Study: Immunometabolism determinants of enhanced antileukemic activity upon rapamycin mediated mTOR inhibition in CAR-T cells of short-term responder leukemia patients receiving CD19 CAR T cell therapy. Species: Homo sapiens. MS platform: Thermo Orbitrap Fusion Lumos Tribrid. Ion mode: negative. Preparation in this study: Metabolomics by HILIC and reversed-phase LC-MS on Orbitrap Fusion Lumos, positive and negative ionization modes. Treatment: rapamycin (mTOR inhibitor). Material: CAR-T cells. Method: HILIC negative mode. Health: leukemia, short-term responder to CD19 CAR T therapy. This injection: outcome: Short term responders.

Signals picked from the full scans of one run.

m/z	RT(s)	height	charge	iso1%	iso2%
112.9899	47	1.3e5	-	-	-
127.0765	47	4.3e4	-	-	-
278.1847	47	4.3e4	-	-	-
105.9605	47	1.8e5	-	-	-
112.9811	47	8.4e4	-	-	-
158.9312	47	7.1e4	-	-	-
227.1653	47	5.9e4	-	-	-
145.0870	47	4.8e4	-	-	-
206.1550	48	1.1e5	-	-	-
112.9817	48	1.0e5	-	-	-
161.9356	48	4.1e4	-	-	-
182.9849	48	9.8e4	-	-	-
97.0408	48	4.6e4	-	-	-
98.9491	49	1.2e5	-	-	-
158.9462	49	9.9e4	-	-	-
112.0405	49	4.5e4	-	-	-
355.1951	50	6.4e4	-	-	-
98.9756	50	5.7e4	-	-	-
134.8947	50	4.9e5	-	-	-
239.0673	50	4.3e5	1	9	-
158.9332	50	7.4e4	-	-	-
246.9843	50	5.9e4	-	-	-
305.2156	50	5.8e4	-	-	-
327.1636	51	3.0e5	1	31	-
341.1792	51	2.4e5	1	21	-
441.2034	51	1.3e5	-	-	-
489.2774	51	9.1e4	-	-	-
313.1481	51	7.4e4	-	-	-
461.2101	51	6.5e4	-	-	-
172.0979	51	4.4e4	-	-	-
381.3740	51	4.2e4	-	-	-
116.9332	51	1.3e5	-	-	-
288.9763	53	7.2e4	-	-	-
285.8880	53	1.9e5	-	-	-
265.9469	53	1.5e5	-	-	-
116.9334	53	9.9e4	-	-	-
258.8643	53	7.8e4	-	-	-
307.1554	53	6.0e4	-	-	-
435.9583	53	5.8e4	-	-	-
485.0003	53	5.5e4	-	-	-
229.1083	53	5.4e4	-	-	-
316.8902	53	4.3e4	-	-	-
112.9900	54	1.4e5	-	-	-
137.0357	54	5.9e4	-	-	-
214.1448	54	5.1e4	-	-	-
298.1296	54	3.9e5	1	15	-
162.9824	54	1.5e5	-	-	-
116.9336	54	1.3e5	-	-	-
474.9645	54	8.9e4	-	-	-
377.2732	54	5.8e4	-	-	-
283.1917	54	5.2e4	-	-	-
341.2698	54	5.0e4	-	-	-
168.0303	54	4.5e4	-	-	-
243.0873	54	4.4e4	-	-	-
349.2419	55	4.1e5	1	21	-
135.0506	55	7.0e4	-	-	-
118.9926	55	4.8e4	-	-	-
169.0506	55	4.9e4	-	-	-
187.0070	56	2.3e5	-	-	-
307.1949	56	2.2e5	1	15	-
295.1747	56	1.8e5	-	-	-
351.2210	56	1.6e5	-	-	-
130.9442	56	6.0e4	-	-	-
259.1186	56	5.9e4	-	-	-
365.2364	56	5.8e4	-	-	-
339.3269	56	4.9e4	-	-	-
143.0351	56	4.8e4	-	-	-
225.1496	56	4.3e4	-	-	-
149.9447	56	4.2e4	-	-	-
282.2522	56	4.2e4	-	-	-
323.1897	56	4.0e5	-	-	-
179.0714	56	7.7e4	-	-	-
172.9914	56	7.1e4	-	-	-
367.3582	56	6.9e4	-	-	-
223.7983	56	5.9e4	-	-	-
200.0564	56	4.7e4	-	-	-
165.0557	56	4.6e4	-	-	-
389.2910	56	4.3e4	-	-	-
168.9894	57	1.3e5	-	-	-
212.9792	57	7.6e4	-	-	-
202.9576	57	5.9e4	-	-	-
209.1547	57	5.2e4	-	-	-
269.1760	57	5.1e4	-	-	-
79.9574	57	4.4e4	-	-	-
381.2316	58	2.6e5	1	20	-
435.2056	58	6.3e4	-	-	-
367.2158	58	1.8e5	-	-	-
296.9815	58	6.6e4	-	-	-
655.5526	59	2.8e5	1	43	-
664.3089	59	8.8e4	-	-	-
627.5215	59	8.7e4	-	-	-
666.5684	59	7.4e4	-	-	-
697.5624	59	7.2e4	-	-	-
636.2789	59	5.9e4	-	-	-
165.0313	59	4.6e4	-	-	-
699.5784	59	1.3e5	-	-	-
425.2579	59	1.2e5	-	-	-
669.2969	59	1.1e5	-	-	-
703.5526	59	8.5e4	-	-	-
201.0256	59	5.2e4	-	-	-
166.0145	59	4.5e4	-	-	-
94.9807	60	4.9e5	-	-	-
112.9881	60	3.0e5	-	-	-
75.9622	60	2.8e5	-	-	-
287.9756	60	2.6e5	-	-	-
681.2972	60	1.8e5	1	44	-
76.9700	60	1.8e5	-	-	-
92.0217	60	1.5e5	-	-	-
267.0905	60	1.3e5	-	-	-
215.0147	60	8.9e4	-	-	-
221.0308	60	7.8e4	-	-	-
185.9624	60	6.5e4	-	-	-
487.2617	60	6.4e4	-	-	-
109.9678	60	6.3e4	-	-	-
785.0248	60	5.8e4	-	-	-
121.0139	60	5.0e4	-	-	-
217.1082	60	4.4e4	-	-	-
77.2589	60	4.3e5	-	-	-
409.3114	60	3.7e5	1	27	-
397.2264	60	3.2e5	-	-	-
150.0092	60	2.7e5	-	-	-
180.9568	60	1.8e5	-	-	-
265.0749	60	1.4e5	-	-	-
92.9650	60	1.3e5	-	-	-
288.0185	60	1.0e5	-	-	-
239.0236	60	8.1e4	-	-	-
120.0166	60	7.6e4	-	-	-
173.8278	60	7.4e4	-	-	-
425.3063	60	7.2e4	-	-	-
239.0725	60	7.0e4	-	-	-
264.9402	60	7.0e4	-	-	-
223.0411	60	6.8e4	-	-	-
621.1787	60	6.8e4	-	-	-
213.1132	60	6.5e4	-	-	-
260.9967	60	5.6e4	-	-	-
267.0546	60	5.5e4	-	-	-
305.9868	60	5.2e4	-	-	-
257.1031	60	4.7e4	-	-	-
341.9660	61	3.9e5	1	18	-
77.3690	61	3.4e5	-	-	-
287.9794	61	3.2e5	-	-	-
729.5893	61	2.1e5	1	52	-
167.0201	61	2.1e5	-	-	-
292.1918	61	1.6e5	-	-	-
77.3704	61	1.1e5	-	-	-
263.1288	61	1.1e5	-	-	-
239.0485	61	9.6e4	-	-	-
182.9550	61	7.9e4	-	-	-
448.1374	61	6.1e4	-	-	-
127.0765	61	4.6e4	-	-	-
271.1915	61	4.4e4	-	-	-
447.0642	62	5.0e5	1	46	29
757.6199	62	3.5e5	1	45	-
637.1744	62	3.5e5	1	32	-
225.0620	62	2.5e5	-	-	-
445.1786	62	1.9e5	-	-	-
271.9630	62	1.2e5	-	-	-
203.9731	62	1.2e5	-	-	-
585.3290	62	8.3e4	-	-	-
222.0771	62	7.0e4	-	-	-
753.2262	62	6.7e4	-	-	-
226.1449	62	6.1e4	-	-	-
375.0244	62	5.1e4	-	-	-
373.0011	62	4.6e4	-	-	-
111.0452	62	4.5e4	-	-	-
304.0651	62	4.2e5	-	-	-
698.2867	62	4.1e5	1	36	-
353.2158	62	3.2e5	-	-	-
443.2477	62	2.6e5	1	40	-
235.1214	62	2.5e5	-	-	-
134.8947	62	2.2e5	-	-	-
441.2527	62	2.2e5	-	-	-
437.2214	62	1.6e5	-	-	-
226.0071	62	8.5e4	-	-	-
712.3106	62	7.5e4	-	-	-
226.1085	62	6.6e4	-	-	-
210.8840	62	6.2e4	-	-	-
110.0248	62	5.4e4	-	-	-
311.9748	63	2.9e5	-	-	-
194.9060	63	1.8e5	-	-	-
171.0775	63	1.7e5	-	-	-
91.9572	63	1.6e5	-	-	-
315.0580	63	1.4e5	-	-	-
485.2786	63	1.0e5	-	-	-
247.1703	63	9.0e4	-	-	-
116.9334	63	7.5e4	-	-	-
671.4172	63	4.2e5	1	45	-
646.6149	63	3.7e5	1	45	-
417.2112	63	2.6e5	-	-	-
447.1344	63	2.5e5	-	-	-
288.0133	63	2.5e5	-	-	-
249.1498	63	2.4e5	-	-	-
357.0138	63	2.2e5	-	-	-
282.0983	63	1.2e5	-	-	-
407.1875	63	1.2e5	-	-	-
282.9952	63	1.2e5	-	-	-
197.0275	63	1.1e5	-	-	-
255.1756	63	1.1e5	-	-	-
119.0502	63	1.1e5	-	-	-
81.2960	63	1.0e5	-	-	-
300.0436	63	8.4e4	-	-	-
369.0510	64	5.0e5	-	-	-
416.0223	64	5.0e5	-	-	-
361.1575	64	4.7e5	-	-	-
680.6202	64	4.3e5	1	35	-
648.6299	64	2.3e5	1	38	-
433.0663	64	2.2e5	-	-	-
711.3074	64	2.2e5	-	-	-
283.1012	64	2.0e5	-	-	-
393.1718	64	2.0e5	-	-	-
447.3844	64	1.7e5	-	-	-
704.6203	64	1.6e5	-	-	-
77.7921	64	1.5e5	-	-	-
689.6206	64	1.4e5	-	-	-
691.6353	64	1.1e5	-	-	-
116.0100	64	9.0e4	-	-	-
120.0383	64	8.8e4	-	-	-
323.1687	65	4.7e5	-	-	-
489.2780	65	4.2e5	-	-	-
301.1662	65	3.4e5	-	-	-
195.0449	65	3.3e5	-	-	-
487.4006	65	3.2e5	-	-	-
337.1844	65	3.2e5	-	-	-
456.3696	65	3.0e5	-	-	-
687.4118	65	2.7e5	1	56	-
211.1340	65	2.6e5	-	-	-
579.5110	65	2.5e5	-	-	-
126.9050	65	2.4e5	-	-	-
165.0193	65	2.2e5	-	-	-
475.3634	65	2.1e5	-	-	-
653.1690	65	2.0e5	-	-	-
564.5360	65	1.9e5	-	-	-
624.5579	65	1.9e5	-	-	-
459.3695	65	1.7e5	-	-	-
337.2862	65	1.7e5	-	-	-
451.4522	65	1.5e5	-	-	-
538.5193	65	1.3e5	-	-	-
113.0608	65	1.1e5	-	-	-
185.0456	65	1.0e5	-	-	-
100.9260	65	8.3e4	-	-	-
173.9574	65	7.3e4	-	-	-
423.4207	65	4.7e5	-	-	-
283.1105	65	3.9e5	-	-	-
381.3739	65	3.4e5	-	-	-
309.1532	65	3.3e5	-	-	-
359.0476	65	3.1e5	-	-	-
388.1555	65	2.9e5	-	-	-
428.3380	65	2.6e5	-	-	-
293.1396	65	2.3e5	-	-	-
421.4054	65	2.2e5	-	-	-
283.1375	65	2.1e5	-	-	-
353.1794	65	1.8e5	-	-	-
269.0854	65	1.8e5	-	-	-
154.9474	65	1.7e5	-	-	-
405.2681	65	1.5e5	-	-	-
431.0324	65	1.2e5	-	-	-
193.1597	65	1.1e5	-	-	-
173.0455	65	9.6e4	-	-	-
409.4050	65	9.2e4	-	-	-
71.9998	65	7.7e4	-	-	-
339.1635	66	4.4e5	-	-	-
543.2960	66	3.6e5	1	40	-
363.3270	66	3.2e5	-	-	-
391.3586	66	2.5e5	-	-	-
379.3583	66	1.7e5	-	-	-
385.3118	66	1.6e5	-	-	-
477.2894	66	1.6e5	-	-	-
387.3271	66	1.4e5	-	-	-
115.0260	66	1.2e5	-	-	-
381.3374	66	1.2e5	-	-	-
187.0613	66	7.7e4	-	-	-
104.3305	66	5.0e5	-	-	-
715.6100	66	3.4e5	-	-	-
431.3376	66	3.4e5	-	-	-
359.2958	66	2.9e5	-	-	-
323.1501	66	2.4e5	-	-	-
415.3070	66	2.1e5	-	-	-
351.3272	66	1.9e5	-	-	-
669.6046	66	1.8e5	-	-	-
389.3418	66	1.7e5	-	-	-
236.0963	66	1.5e5	-	-	-
357.2799	66	1.5e5	-	-	-
104.5814	66	1.4e5	-	-	-
147.9466	66	1.0e5	-	-	-
325.1480	67	4.0e5	1	35	-
335.2958	67	3.1e5	-	-	-
104.3327	67	3.0e5	-	-	-
323.2959	67	1.7e5	-	-	-
289.1654	67	1.3e5	-	-	-
112.9900	67	1.1e5	-	-	-
131.0714	67	1.1e5	-	-	-
353.3062	67	3.5e5	-	-	-
70.8160	67	3.2e5	-	-	-
478.3018	67	2.5e5	-	-	-
70.8172	67	2.5e5	-	-	-
627.5577	67	1.9e5	-	-	-
245.1032	67	1.3e5	-	-	-
131.0350	67	1.2e5	-	-	-
187.0976	68	5.0e5	-	-	-
585.5104	68	4.6e5	-	-	-
291.1998	68	4.2e5	-	-	-
319.2293	68	3.7e5	-	-	-
241.9963	68	3.1e5	-	-	-
655.5524	68	2.7e5	-	-	-
321.1739	68	2.6e5	-	-	-
361.2598	68	2.3e5	-	-	-
139.8970	68	2.1e5	-	-	-
397.3323	68	2.1e5	-	-	-
273.1270	68	2.0e5	-	-	-
459.3329	68	1.6e5	-	-	-
381.3012	68	1.6e5	-	-	-
367.3223	68	1.5e5	-	-	-
375.2750	68	1.4e5	-	-	-
337.2749	68	1.4e5	-	-	-
180.0337	68	1.3e5	-	-	-
293.2482	68	1.3e5	-	-	-
125.0972	68	1.1e5	-	-	-
173.0820	68	1.1e5	-	-	-
395.3156	68	9.3e4	-	-	-
337.2368	69	4.6e5	-	-	-
157.1234	69	4.3e5	-	-	-
697.4691	69	3.9e5	1	41	-
213.1860	69	3.6e5	-	-	-
341.2699	69	3.5e5	-	-	-
385.0459	69	3.2e5	-	-	-
223.1340	69	2.6e5	-	-	-
311.1326	69	2.5e5	-	-	-
371.2802	69	2.2e5	-	-	-
171.1391	69	2.0e5	-	-	-
277.2174	69	2.0e5	-	-	-
271.1187	69	1.8e5	-	-	-
251.2018	69	1.7e5	-	-	-
242.9947	69	1.7e5	-	-	-
248.0800	69	1.0e5	-	-	-
221.1491	69	7.8e4	-	-	-
353.2698	69	3.7e5	-	-	-
199.1703	69	3.2e5	-	-	-
367.2856	69	3.1e5	-	-	-
145.0507	69	2.8e5	-	-	-
355.1949	69	2.8e5	-	-	-
527.3951	69	2.4e5	-	-	-
498.2295	69	2.3e5	-	-	-
309.2436	69	2.2e5	-	-	-
138.0322	69	1.7e5	-	-	-
152.0353	69	1.6e5	-	-	-
157.0507	69	1.5e5	-	-	-
276.0700	69	1.4e5	-	-	-
99.0088	69	1.2e5	-	-	-
295.2278	70	4.9e5	-	-	-
339.2541	70	4.9e5	-	-	-
341.1792	70	4.6e5	-	-	-
403.2703	70	4.6e5	-	-	-
327.2906	70	3.5e5	-	-	-
325.2385	70	3.1e5	-	-	-
341.3062	70	3.0e5	-	-	-
369.3009	70	2.9e5	-	-	-
456.2029	70	2.8e5	-	-	-
281.2124	70	2.7e5	-	-	-
174.9340	70	2.5e5	-	-	-
205.1597	70	2.5e5	-	-	-
407.2573	70	2.3e5	-	-	-
321.2436	70	2.2e5	-	-	-
457.2267	70	2.2e5	-	-	-
167.1078	70	1.8e5	-	-	-
385.2596	70	1.7e5	-	-	-
104.0100	70	1.6e5	-	-	-
197.1547	70	1.5e5	-	-	-
155.0714	70	1.5e5	-	-	-
411.3478	70	1.4e5	-	-	-
167.0714	70	1.4e5	-	-	-
355.3218	70	1.4e5	-	-	-
112.0153	70	1.4e5	-	-	-
226.1451	70	1.4e5	-	-	-
102.0197	70	1.3e5	-	-	-
290.1761	70	1.2e5	-	-	-
88.0151	70	1.1e5	-	-	-
201.9575	70	4.7e5	-	-	-
103.0037	70	4.6e5	-	-	-
249.1860	70	4.2e5	-	-	-
249.1498	70	3.8e5	-	-	-
335.2228	70	3.7e5	-	-	-
193.1598	70	3.7e5	-	-	-
114.9493	70	3.3e5	-	-	-
416.3023	70	3.0e5	-	-	-
449.3119	70	2.9e5	-	-	-
267.1965	70	2.7e5	-	-	-
327.1636	70	2.7e5	-	-	-
327.2179	70	2.0e5	-	-	-
253.1809	70	1.7e5	-	-	-
251.1653	70	1.7e5	-	-	-
132.9918	70	1.6e5	-	-	-
341.2335	70	1.5e5	-	-	-
201.1133	70	1.4e5	-	-	-
197.0042	70	1.1e5	-	-	-
87.0452	70	9.5e4	-	-	-
199.1340	71	5.0e5	-	-	-
241.1446	71	3.3e5	-	-	-
193.0870	71	3.1e5	-	-	-
327.2541	71	2.7e5	-	-	-
355.2857	71	2.6e5	-	-	-
